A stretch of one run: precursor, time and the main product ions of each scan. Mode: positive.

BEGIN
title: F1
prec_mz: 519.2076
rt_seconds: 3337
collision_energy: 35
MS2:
329.379; 560,
356.943; 261,
445.470; 466,
475.342; 375,
491.310; 255,
493.788; 303,
501.070; 1000,
503.374; 311,
505.472; 380
END

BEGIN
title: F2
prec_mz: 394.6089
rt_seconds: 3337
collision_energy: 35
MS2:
164.892; 81,
281.114; 82,
320.250; 397,
327.054; 247,
337.090; 68,
341.203; 85,
343.124; 207,
344.663; 259,
349.961; 193,
363.139; 206,
376.260; 185,
377.245; 1000,
380.286; 132
END

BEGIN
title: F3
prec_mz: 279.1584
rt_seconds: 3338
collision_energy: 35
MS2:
149.164; 151,
165.049; 51,
166.916; 166,
179.087; 21,
200.957; 48,
204.243; 316,
205.018; 1000,
217.140; 57,
219.201; 36,
221.016; 31,
232.850; 22,
243.192; 177,
244.207; 36,
248.872; 23,
249.969; 52,
251.020; 23,
256.094; 26,
261.106; 225
END

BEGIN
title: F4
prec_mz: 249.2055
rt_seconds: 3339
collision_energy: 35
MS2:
100.996; 41,
117.035; 76,
172.869; 1000,
175.005; 72,
208.186; 32,
231.137; 130
END

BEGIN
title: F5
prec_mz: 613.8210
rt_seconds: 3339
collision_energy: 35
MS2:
300.268; 761,
311.503; 1000,
604.990; 763
END

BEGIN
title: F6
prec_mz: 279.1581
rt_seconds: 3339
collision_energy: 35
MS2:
96.045; 26,
148.938; 125,
166.798; 86,
173.069; 32,
201.025; 42,
203.067; 30,
204.844; 1000,
218.948; 20,
223.064; 33,
235.001; 45,
243.047; 127,
251.314; 22,
261.203; 227
END

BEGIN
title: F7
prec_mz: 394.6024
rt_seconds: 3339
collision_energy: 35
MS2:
163.056; 63,
169.210; 84,
174.809; 51,
181.134; 53,
201.131; 160,
233.130; 46,
265.900; 68,
269.286; 77,
273.291; 130,
278.077; 72,
299.345; 114,
309.251; 46,
313.186; 50,
345.130; 98,
350.236; 78,
353.382; 318,
358.727; 154,
365.153; 94,
366.394; 63,
372.749; 259,
376.299; 536,
377.262; 1000
END

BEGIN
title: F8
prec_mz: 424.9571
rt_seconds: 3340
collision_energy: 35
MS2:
120.011; 240,
139.127; 69,
170.859; 303,
211.118; 856,
213.214; 159,
279.154; 341,
286.127; 132,
301.205; 553,
305.765; 210,
313.298; 192,
327.274; 89,
355.262; 141,
358.378; 814,
365.298; 298,
378.237; 995,
380.300; 118,
387.359; 160,
406.321; 1000,
407.341; 643,
415.790; 846
END

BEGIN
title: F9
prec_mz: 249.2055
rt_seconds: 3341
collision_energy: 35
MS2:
172.913; 1000,
174.980; 33,
188.984; 40,
230.941; 84
END

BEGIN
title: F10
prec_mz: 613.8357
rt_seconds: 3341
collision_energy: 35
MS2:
197.046; 211,
339.258; 1000,
500.895; 156,
504.883; 425,
532.440; 173,
556.290; 332,
566.983; 343,
568.858; 629,
573.881; 470,
577.974; 512,
595.253; 532,
605.992; 721
END

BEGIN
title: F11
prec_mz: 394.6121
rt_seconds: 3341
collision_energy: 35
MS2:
123.075; 50,
147.880; 55,
157.011; 118,
159.072; 297,
165.917; 138,
167.012; 159,
235.885; 293,
247.267; 142,
258.996; 107,
261.012; 48,
267.333; 68,
274.992; 88,
311.349; 89,
333.232; 329,
341.387; 83,
348.114; 57,
358.679; 79,
362.872; 62,
373.043; 207,
376.232; 1000,
377.051; 381,
377.753; 107
END

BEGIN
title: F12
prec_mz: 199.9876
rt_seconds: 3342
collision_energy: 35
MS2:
83.971; 21,
111.047; 23,
135.041; 25,
158.934; 1000,
182.119; 80,
183.067; 33
END

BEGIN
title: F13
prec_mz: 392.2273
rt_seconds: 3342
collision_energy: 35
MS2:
135.161; 46,
149.004; 1000,
150.048; 490,
167.026; 404,
167.863; 123,
171.157; 74,
207.201; 45,
247.222; 56,
261.727; 192,
276.300; 70,
278.729; 140,
280.011; 827,
283.046; 119,
307.070; 97,
320.349; 53,
325.193; 146,
336.026; 70,
343.283; 174,
351.286; 59,
357.257; 120,
374.225; 251,
375.367; 180
END

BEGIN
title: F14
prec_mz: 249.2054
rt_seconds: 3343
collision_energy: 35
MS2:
100.884; 21,
114.902; 191,
116.903; 39,
133.165; 33,
135.058; 23,
173.052; 1000,
175.032; 100,
191.058; 34,
231.073; 105
END

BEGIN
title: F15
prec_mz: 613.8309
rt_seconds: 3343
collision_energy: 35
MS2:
317.892; 335,
367.346; 545,
470.314; 1000,
533.528; 335,
568.317; 363
END

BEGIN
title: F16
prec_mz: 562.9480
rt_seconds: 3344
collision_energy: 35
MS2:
269.231; 590,
531.472; 871,
544.955; 1000
END

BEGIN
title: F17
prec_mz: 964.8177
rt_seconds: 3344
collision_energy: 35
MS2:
813.959; 352,
868.820; 263,
933.691; 1000,
950.286; 222
END

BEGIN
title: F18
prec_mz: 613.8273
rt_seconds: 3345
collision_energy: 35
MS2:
308.762; 123,
323.187; 154,
348.013; 158,
383.179; 272,
423.678; 70,
427.686; 284,
497.353; 135,
511.155; 91,
550.023; 212,
553.345; 317,
554.349; 135,
564.036; 189,
568.115; 149,
577.278; 84,
587.640; 63,
594.324; 63,
595.149; 406,
596.073; 77,
602.911; 273,
605.076; 1000
END

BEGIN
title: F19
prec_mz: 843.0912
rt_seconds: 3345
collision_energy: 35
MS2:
621.888; 266,
634.546; 168,
674.976; 252,
707.959; 355,
719.545; 231,
764.542; 299,
796.506; 1000,
800.057; 523,
828.171; 467
END

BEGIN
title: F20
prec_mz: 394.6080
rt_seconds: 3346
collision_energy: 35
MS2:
151.112; 160,
153.021; 467,
154.958; 153,
180.125; 157,
206.894; 352,
220.860; 268,
225.206; 239,
227.005; 178,
251.241; 297,
259.174; 228,
267.266; 174,
282.229; 317,
285.180; 204,
309.027; 471,
327.155; 201,
341.155; 462,
347.679; 168,
349.063; 287,
353.315; 333,
362.912; 619,
376.280; 965,
377.373; 1000
END

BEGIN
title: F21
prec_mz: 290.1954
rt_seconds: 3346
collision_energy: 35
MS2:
159.060; 211,
163.085; 182,
174.996; 265,
191.908; 395,
213.914; 450,
226.167; 153,
244.247; 182,
246.020; 323,
249.117; 316,
255.233; 429,
258.859; 1000,
263.244; 317,
273.344; 114
END

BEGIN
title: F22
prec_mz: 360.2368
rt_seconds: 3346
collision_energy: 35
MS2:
108.957; 110,
131.058; 126,
146.914; 81,
177.077; 91,
178.875; 189,
201.251; 94,
205.230; 222,
219.198; 128,
222.981; 174,
229.153; 145,
270.950; 87,
283.189; 263,
289.143; 120,
297.055; 234,
307.208; 149,
311.142; 198,
318.000; 111,
319.240; 126,
324.228; 352,
325.115; 167,
342.273; 1000,
343.326; 246
END

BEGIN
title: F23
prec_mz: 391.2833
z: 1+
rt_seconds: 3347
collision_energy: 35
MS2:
148.958; 1000,
149.949; 440,
151.080; 107,
153.088; 73,
161.118; 74,
165.073; 67,
166.867; 305,
168.110; 103,
207.223; 106,
221.097; 161,
232.009; 78,
259.810; 74,
261.081; 190,
261.889; 129,
278.883; 279,
279.814; 445,
315.136; 94,
329.000; 111,
351.127; 186,
356.950; 119,
361.191; 90,
374.157; 205
END

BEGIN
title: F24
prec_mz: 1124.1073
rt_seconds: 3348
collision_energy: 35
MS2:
934.415; 239,
991.946; 305,
992.712; 763,
1028.276; 1000,
1104.230; 316
END

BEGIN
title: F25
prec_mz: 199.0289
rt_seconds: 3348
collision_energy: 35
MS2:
66.893; 51,
68.954; 135,
70.059; 82,
81.003; 84,
83.010; 227,
83.929; 62,
92.940; 72,
97.047; 187,
98.075; 51,
98.912; 147,
99.869; 143,
106.966; 121,
111.112; 150,
112.090; 65,
114.865; 56,
121.119; 146,
135.140; 54,
139.098; 103,
157.960; 1000,
167.098; 62,
180.924; 464,
189.884; 52
END

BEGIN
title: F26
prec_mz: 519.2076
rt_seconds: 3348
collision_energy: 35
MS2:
180.958; 269,
324.392; 470,
367.193; 257,
393.239; 295,
420.344; 1000,
434.933; 386,
463.180; 642,
483.225; 184,
503.062; 354
END

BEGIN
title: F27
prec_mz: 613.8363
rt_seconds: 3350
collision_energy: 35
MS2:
359.036; 409,
436.132; 161,
438.533; 327,
510.384; 440,
524.056; 480,
537.502; 1000,
560.793; 327,
604.486; 233
END

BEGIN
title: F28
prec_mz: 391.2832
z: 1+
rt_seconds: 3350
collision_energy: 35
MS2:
113.844; 146,
141.177; 86,
148.919; 1000,
150.034; 602,
161.011; 110,
167.066; 510,
168.010; 325,
193.195; 89,
216.921; 132,
260.733; 243,
261.741; 334,
265.140; 174,
279.246; 490,
280.134; 569,
329.313; 150,
331.841; 69,
339.314; 127,
343.120; 223,
347.401; 163,
356.701; 208,
374.177; 226,
375.043; 316
END

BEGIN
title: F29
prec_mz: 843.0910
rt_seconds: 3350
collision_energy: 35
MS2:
771.938; 1000,
782.698; 286,
801.431; 822,
815.677; 526,
825.032; 693
END

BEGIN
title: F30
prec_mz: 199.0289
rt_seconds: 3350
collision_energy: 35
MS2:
70.961; 25,
71.905; 61,
80.960; 136,
83.007; 244,
84.890; 36,
93.910; 30,
95.069; 82,
98.871; 40,
107.048; 120,
110.872; 91,
113.976; 42,
115.004; 47,
121.047; 87,
121.977; 25,
126.032; 21,
128.059; 72,
133.045; 30,
138.108; 34,
139.064; 119,
157.904; 1000,
162.982; 29,
181.064; 480
END

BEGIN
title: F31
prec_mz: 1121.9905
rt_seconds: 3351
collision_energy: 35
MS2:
566.509; 89,
656.158; 30,
778.067; 143,
804.648; 81,
828.219; 25,
869.878; 113,
877.634; 42,
878.237; 53,
890.141; 720,
989.462; 272,
990.185; 1000,
991.085; 390,
998.412; 27,
1078.986; 41,
1093.492; 193
END

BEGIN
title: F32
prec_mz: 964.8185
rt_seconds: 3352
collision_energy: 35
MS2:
553.005; 91,
815.720; 227,
892.536; 174,
899.687; 745,
911.216; 250,
920.834; 1000,
946.614; 194,
947.337; 99,
955.738; 394
END

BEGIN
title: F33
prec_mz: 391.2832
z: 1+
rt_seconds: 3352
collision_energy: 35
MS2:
111.953; 90,
122.830; 119,
141.174; 117,
143.022; 68,
148.948; 1000,
149.927; 708,
166.881; 805,
179.193; 80,
182.990; 78,
194.932; 104,
209.209; 99,
260.301; 232,
279.073; 139,
279.976; 495,
321.659; 74,
334.289; 114,
341.392; 387,
343.081; 351,
356.940; 588,
364.163; 189,
374.255; 634,
375.213; 471
END

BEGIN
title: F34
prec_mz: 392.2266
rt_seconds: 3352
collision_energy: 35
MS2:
135.035; 71,
148.986; 542,
149.928; 198,
167.080; 131,
217.774; 87,
221.272; 75,
260.076; 26,
279.749; 1000,
343.044; 225,
351.075; 20,
357.311; 111,
374.333; 73,
375.039; 113,
384.173; 38
END

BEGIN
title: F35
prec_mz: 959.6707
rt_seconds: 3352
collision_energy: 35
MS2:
832.951; 1000,
834.303; 365,
849.879; 150,
867.313; 828,
915.080; 442,
924.212; 426,
940.926; 118
END

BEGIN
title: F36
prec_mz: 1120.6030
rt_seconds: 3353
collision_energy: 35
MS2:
1027.368; 1000
END

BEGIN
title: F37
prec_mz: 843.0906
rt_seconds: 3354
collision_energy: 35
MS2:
488.444; 798,
752.867; 1000
END

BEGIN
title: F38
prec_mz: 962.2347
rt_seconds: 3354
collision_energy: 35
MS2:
577.410; 291,
607.727; 1000
END

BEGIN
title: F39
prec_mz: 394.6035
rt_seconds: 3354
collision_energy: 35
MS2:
121.100; 153,
129.908; 54,
157.189; 96,
169.027; 108,
209.081; 56,
211.243; 94,
218.018; 92,
223.032; 77,
229.270; 120,
258.208; 74,
293.274; 75,
319.045; 101,
326.978; 247,
329.132; 54,
337.372; 206,
341.010; 63,
359.075; 46,
363.356; 466,
367.066; 99,
376.377; 867,
377.406; 1000,
386.355; 113
END

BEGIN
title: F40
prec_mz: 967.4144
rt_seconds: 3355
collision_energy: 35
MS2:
942.320; 757,
954.554; 1000
END

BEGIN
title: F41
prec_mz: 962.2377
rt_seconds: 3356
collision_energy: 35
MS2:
470.964; 1000
END

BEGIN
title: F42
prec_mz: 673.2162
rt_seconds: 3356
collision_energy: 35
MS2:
321.670; 268,
470.261; 504,
551.645; 930,
560.328; 584,
603.862; 1000,
614.226; 551,
635.727; 378,
643.202; 601,
655.365; 762
END

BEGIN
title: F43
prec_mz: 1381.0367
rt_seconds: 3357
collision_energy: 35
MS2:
1138.736; 1000
END

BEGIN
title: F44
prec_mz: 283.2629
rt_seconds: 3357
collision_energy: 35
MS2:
95.042; 55,
127.058; 36,
133.148; 27,
134.872; 93,
148.990; 34,
150.976; 46,
163.022; 30,
166.828; 50,
170.844; 46,
177.127; 32,
183.040; 35,
185.146; 27,
187.196; 32,
190.922; 31,
219.022; 37,
227.068; 31,
241.248; 219,
242.082; 83,
247.163; 247,
255.060; 70,
265.160; 1000,
266.167; 46
END

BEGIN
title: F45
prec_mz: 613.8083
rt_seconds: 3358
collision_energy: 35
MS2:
202.982; 279,
482.294; 965,
499.346; 313,
556.634; 1000,
569.354; 485,
594.929; 531,
597.049; 619
END

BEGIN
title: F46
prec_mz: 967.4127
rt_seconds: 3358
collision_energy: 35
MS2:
398.418; 1000
END

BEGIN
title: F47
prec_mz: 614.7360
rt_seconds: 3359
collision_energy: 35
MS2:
227.192; 384,
327.286; 320,
383.753; 280,
394.073; 669,
526.259; 63,
538.379; 56,
553.587; 310,
557.192; 172,
562.987; 256,
578.015; 200,
578.974; 128,
579.744; 127,
595.930; 1000,
596.839; 823,
605.601; 164
END

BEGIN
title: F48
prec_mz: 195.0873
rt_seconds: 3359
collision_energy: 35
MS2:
95.072; 27,
132.982; 62,
137.952; 1000,
139.006; 34,
153.862; 97,
177.084; 117
END

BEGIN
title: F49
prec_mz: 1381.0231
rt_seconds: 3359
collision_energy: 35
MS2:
572.942; 480,
681.770; 412,
1105.495; 1000
END

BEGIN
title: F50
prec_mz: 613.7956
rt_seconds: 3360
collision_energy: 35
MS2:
400.216; 169,
441.066; 163,
468.099; 440,
476.177; 180,
555.520; 339,
571.113; 137,
577.843; 137,
593.320; 137,
595.205; 624,
596.689; 713,
604.623; 1000
END

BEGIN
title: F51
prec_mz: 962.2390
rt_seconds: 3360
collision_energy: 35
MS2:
824.958; 1000,
875.108; 498,
898.092; 618,
904.759; 142,
933.813; 859
END

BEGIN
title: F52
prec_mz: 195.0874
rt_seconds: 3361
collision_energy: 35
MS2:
106.899; 22,
113.001; 24,
133.064; 58,
138.014; 1000,
139.067; 40,
151.137; 42,
152.897; 35,
153.908; 127,
177.070; 176
END

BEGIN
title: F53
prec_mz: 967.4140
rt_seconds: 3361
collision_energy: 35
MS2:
876.890; 378,
877.649; 148,
928.887; 1000,
933.846; 155,
948.512; 255,
953.760; 282
END

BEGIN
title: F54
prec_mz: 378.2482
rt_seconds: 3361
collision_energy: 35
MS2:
209.029; 357,
216.788; 557,
223.229; 345,
343.065; 1000,
361.209; 305,
363.097; 528
END

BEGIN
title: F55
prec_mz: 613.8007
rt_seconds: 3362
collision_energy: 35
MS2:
404.109; 284,
419.151; 268,
481.307; 405,
484.960; 996,
572.907; 1000,
577.036; 608,
578.208; 560,
596.231; 452,
598.762; 614
END

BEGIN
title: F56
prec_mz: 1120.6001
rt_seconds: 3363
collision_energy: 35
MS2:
336.950; 1000,
433.999; 445,
566.599; 136,
650.392; 100,
666.175; 209,
758.059; 199,
858.505; 551,
879.157; 227,
889.580; 193,
989.755; 132,
1048.658; 187,
1102.403; 509
END

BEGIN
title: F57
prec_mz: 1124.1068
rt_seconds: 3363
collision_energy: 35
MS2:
348.646; 324,
878.839; 961,
890.083; 1000,
991.850; 455
END

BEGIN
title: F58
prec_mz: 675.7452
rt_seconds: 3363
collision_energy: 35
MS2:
585.759; 1000,
657.048; 494
END

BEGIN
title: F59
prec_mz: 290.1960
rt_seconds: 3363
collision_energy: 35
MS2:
137.100; 61,
138.968; 154,
143.126; 46,
153.159; 257,
159.177; 166,
162.882; 54,
165.168; 56,
166.048; 60,
169.107; 31,
170.997; 277,
191.014; 40,
199.184; 81,
205.203; 89,
223.162; 129,
240.984; 53,
245.263; 132,
246.729; 46,
248.173; 87,
249.021; 109,
254.987; 396,
273.135; 1000
END

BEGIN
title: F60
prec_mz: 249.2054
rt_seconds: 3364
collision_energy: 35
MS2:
117.052; 91,
118.878; 87,
145.020; 51,
170.888; 49,
172.923; 1000,
174.943; 187,
214.020; 47,
229.176; 80,
231.012; 175
END

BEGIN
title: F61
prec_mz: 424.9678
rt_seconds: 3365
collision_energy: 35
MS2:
281.077; 453,
311.190; 930,
322.017; 564,
337.321; 538,
369.120; 704,
381.894; 255,
383.076; 615,
384.104; 237,
405.911; 834,
407.346; 1000
END

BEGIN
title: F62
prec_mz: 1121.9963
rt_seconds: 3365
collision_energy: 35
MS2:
441.219; 52,
663.653; 28,
766.126; 71,
791.330; 61,
878.050; 65,
878.909; 57,
890.076; 180,
891.042; 228,
990.113; 1000,
991.245; 183,
1008.003; 31,
1090.362; 73,
1091.244; 31,
1111.774; 35
END

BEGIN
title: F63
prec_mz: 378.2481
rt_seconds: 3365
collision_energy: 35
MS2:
123.156; 217,
136.933; 198,
144.925; 397,
168.859; 161,
171.162; 216,
205.239; 189,
207.033; 247,
237.084; 157,
241.178; 156,
265.088; 139,
288.955; 321,
290.953; 208,
293.123; 131,
311.075; 133,
323.787; 149,
328.796; 349,
332.083; 112,
342.772; 740,
350.273; 139,
360.428; 1000,
361.263; 627,
369.707; 200
END

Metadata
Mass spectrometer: LTQ-FT (Thermo Fisher Scientific)
Sample: a blank or control run
Title: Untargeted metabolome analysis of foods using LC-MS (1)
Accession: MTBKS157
